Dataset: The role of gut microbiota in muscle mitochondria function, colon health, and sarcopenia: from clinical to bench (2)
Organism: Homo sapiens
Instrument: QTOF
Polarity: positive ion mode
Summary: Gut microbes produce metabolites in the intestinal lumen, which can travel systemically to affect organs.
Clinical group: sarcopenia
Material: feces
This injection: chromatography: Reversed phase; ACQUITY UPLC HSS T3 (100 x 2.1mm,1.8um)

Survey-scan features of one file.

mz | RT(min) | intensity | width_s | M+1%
85.029 | 2.77 | 6.1e2 | 10 | -
180.102 | 2.77 | 5.4e2 | 4 | -
267.168 | 2.77 | 4.3e2 | 8 | -
180.066 | 2.77 | 3.6e2 | 2 | -
193.084 | 2.77 | 8.6e2 | 49 | -
214.048 | 2.77 | 8.4e2 | 3 | -
210.112 | 2.77 | 7.4e2 | 2 | -
120.080 | 2.77 | 6.8e2 | 3 | -
109.065 | 2.78 | 6.9e2 | 36 | -
277.987 | 2.78 | 6.3e2 | 3 | -
183.064 | 2.78 | 4.6e2 | 4 | -
295.115 | 2.78 | 4.2e2 | 14 | -
367.149 | 2.78 | 4.1e2 | 2 | -
130.065 | 2.78 | 3.3e2 | 7 | -
269.099 | 2.78 | 3.0e2 | 4 | -
171.101 | 2.79 | 7.7e2 | 50 | -
165.054 | 2.79 | 7.2e2 | 4 | -
177.054 | 2.79 | 6.9e2 | 4 | -
221.013 | 2.79 | 6.2e2 | 3 | -
239.128 | 2.79 | 4.8e2 | 22 | -
281.033 | 2.79 | 4.7e2 | 2 | -
74.932 | 2.79 | 3.9e2 | 43 | -
255.122 | 2.80 | 7.1e2 | 14 | -
263.139 | 2.80 | 4.0e2 | 6 | -
227.089 | 2.80 | 2.9e2 | 4 | -
67.054 | 2.80 | 2.7e2 | 3 | -
197.117 | 2.81 | 9.0e2 | 29 | -
188.165 | 2.81 | 8.2e2 | 3 | -
201.070 | 2.81 | 7.0e2 | 2 | -
107.050 | 2.81 | 2.9e2 | 4 | -
81.034 | 2.82 | 6.8e2 | 70 | -
241.106 | 2.82 | 4.5e2 | 40 | -
86.061 | 2.82 | 2.8e2 | 8 | -
71.050 | 2.82 | 4.1e2 | 11 | -
256.190 | 2.83 | 5.0e2 | 4 | -
125.096 | 2.83 | 2.8e2 | 4 | -
221.070 | 2.84 | 4.2e2 | 2 | -
238.071 | 2.84 | 3.4e2 | 2 | -
112.953 | 2.84 | 3.4e2 | 3 | -
317.147 | 2.85 | 7.8e2 | 3 | -
315.131 | 2.85 | 7.3e2 | 3 | -
283.114 | 2.85 | 4.3e2 | 4 | -
358.207 | 2.86 | 9.0e2 | 2 | -
146.060 | 2.87 | 8.4e2 | 7 | -
200.023 | 2.87 | 3.4e2 | 9 | -
141.005 | 2.88 | 3.7e2 | 9 | -
291.173 | 2.91 | 4.4e2 | 2 | -
192.065 | 2.92 | 9.1e2 | 3 | -
468.212 | 2.92 | 6.2e2 | 6 | -
144.081 | 2.92 | 5.3e2 | 10 | -
214.048 | 2.92 | 5.1e2 | 3 | -
338.967 | 2.92 | 5.0e2 | 28 | -
174.055 | 2.92 | 6.1e2 | 2 | -
303.134 | 2.92 | 5.4e2 | 3 | -
256.117 | 2.92 | 5.2e2 | 2 | -
331.165 | 2.93 | 5.8e2 | 3 | -
91.015 | 2.93 | 2.7e2 | 5 | -
130.065 | 2.94 | 4.8e2 | 19 | -
211.169 | 2.94 | 3.8e2 | 2 | -
217.099 | 2.94 | 3.1e2 | 2 | -
263.139 | 2.95 | 4.8e2 | 4 | -
229.180 | 2.95 | 4.1e2 | 2 | -
112.953 | 2.95 | 3.4e2 | 2 | -
233.092 | 2.96 | 4.4e2 | 3 | -
135.081 | 2.96 | 3.1e2 | 10 | -
266.175 | 2.97 | 7.7e2 | 3 | -
243.121 | 2.97 | 6.1e2 | 3 | -
240.987 | 2.97 | 3.1e2 | 22 | -
80.948 | 2.97 | 2.7e2 | 3 | -
238.109 | 2.97 | 2.9e2 | 3 | -
138.066 | 2.98 | 4.0e2 | 2 | -
126.999 | 2.98 | 3.2e2 | 5 | -
79.055 | 2.99 | 6.1e2 | 40 | -
86.097 | 2.99 | 4.9e2 | 5 | -
115.956 | 2.99 | 2.8e2 | 10 | -
93.070 | 3.00 | 6.1e2 | 50 | -
149.060 | 3.00 | 4.0e2 | 3 | -
167.070 | 3.00 | 3.8e2 | 5 | -
189.052 | 3.00 | 2.8e2 | 2 | -
273.181 | 3.01 | 4.9e2 | 2 | -
235.095 | 3.01 | 4.2e2 | 32 | -
181.123 | 3.01 | 3.1e2 | 9 | -
239.127 | 3.02 | 5.0e2 | 24 | -
371.196 | 3.02 | 4.7e2 | 2 | -
125.059 | 3.02 | 3.2e2 | 8 | -
174.964 | 3.02 | 2.4e2 | 3 | -
162.055 | 3.02 | 8.8e2 | 3 | -
244.058 | 3.02 | 8.2e2 | 2 | -
209.154 | 3.02 | 7.8e2 | 3 | -
309.131 | 3.02 | 5.6e2 | 22 | -
383.232 | 3.02 | 4.2e2 | 2 | -
241.105 | 3.02 | 3.5e2 | 15 | -
77.039 | 3.02 | 3.3e2 | 11 | -
269.100 | 3.02 | 2.8e2 | 4 | -
283.065 | 3.03 | 7.6e2 | 3 | -
264.070 | 3.03 | 7.3e2 | 3 | -
281.083 | 3.03 | 3.6e2 | 3 | -
207.079 | 3.04 | 9.3e2 | 3 | -
109.064 | 3.04 | 7.2e2 | 15 | -
113.986 | 3.04 | 6.2e2 | 3 | -
